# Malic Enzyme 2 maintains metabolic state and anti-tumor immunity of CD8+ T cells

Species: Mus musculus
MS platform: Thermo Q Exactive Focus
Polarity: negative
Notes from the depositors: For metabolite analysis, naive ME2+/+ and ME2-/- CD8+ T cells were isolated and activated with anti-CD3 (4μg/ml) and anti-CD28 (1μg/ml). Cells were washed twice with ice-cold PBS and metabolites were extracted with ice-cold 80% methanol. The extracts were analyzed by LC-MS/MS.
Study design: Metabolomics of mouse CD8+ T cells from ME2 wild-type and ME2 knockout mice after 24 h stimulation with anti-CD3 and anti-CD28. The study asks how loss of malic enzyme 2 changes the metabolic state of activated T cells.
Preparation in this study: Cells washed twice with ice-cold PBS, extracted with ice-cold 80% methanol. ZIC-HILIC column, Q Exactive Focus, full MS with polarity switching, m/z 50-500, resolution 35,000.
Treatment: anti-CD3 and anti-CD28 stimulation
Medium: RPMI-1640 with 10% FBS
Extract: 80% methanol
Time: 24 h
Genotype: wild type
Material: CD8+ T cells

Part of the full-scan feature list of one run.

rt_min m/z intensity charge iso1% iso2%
7.94 598.975 1.7e5 - - -
7.94 279.081 1.6e5 - - -
7.94 874.329 1.4e5 - - -
7.94 499.312 1.4e5 - - -
7.95 516.324 1.1e6 1 44 34
7.95 478.295 8.2e5 1 24 -
7.95 528.288 7.5e5 1 24 37
7.95 466.331 7.3e5 - - -
7.95 516.288 4.1e5 - - -
7.95 466.295 3.1e5 - - -
7.95 137.987 1.9e5 - - -
7.95 178.051 1.9e5 - - -
7.95 552.332 1.4e5 - - -
7.95 903.762 1.4e5 - - -
7.97 452.279 2.0e6 1 28 -
7.97 502.272 4.8e5 - - -
7.97 493.967 1.5e5 - - -
7.99 106.041 6.1e5 - - -
7.99 438.300 3.2e5 - - -
8.02 465.468 2.3e5 - - -
8.02 492.968 2.2e5 - - -
8.05 112.923 3.8e5 - - -
8.05 448.308 3.7e5 1 34 -
8.05 158.911 2.1e5 - - -
8.05 464.470 1.9e5 - - -
8.05 285.127 1.3e5 - - -
8.06 499.978 1.7e5 - - -
8.08 202.929 2.0e5 - - -
8.09 600.972 1.5e5 - - -
8.11 200.932 4.2e5 - - -
8.11 114.920 1.6e5 - - -
8.12 522.285 1.8e5 - - -
8.12 457.237 1.6e5 - - -
8.14 96.922 9.4e5 - - -
8.14 108.902 5.9e5 - - -
8.14 524.301 4.8e5 - - -
8.14 198.935 2.9e5 - - -
8.14 435.253 1.4e5 - - -
8.17 619.290 5.4e5 1 24 -
8.18 106.041 5.6e5 - - -
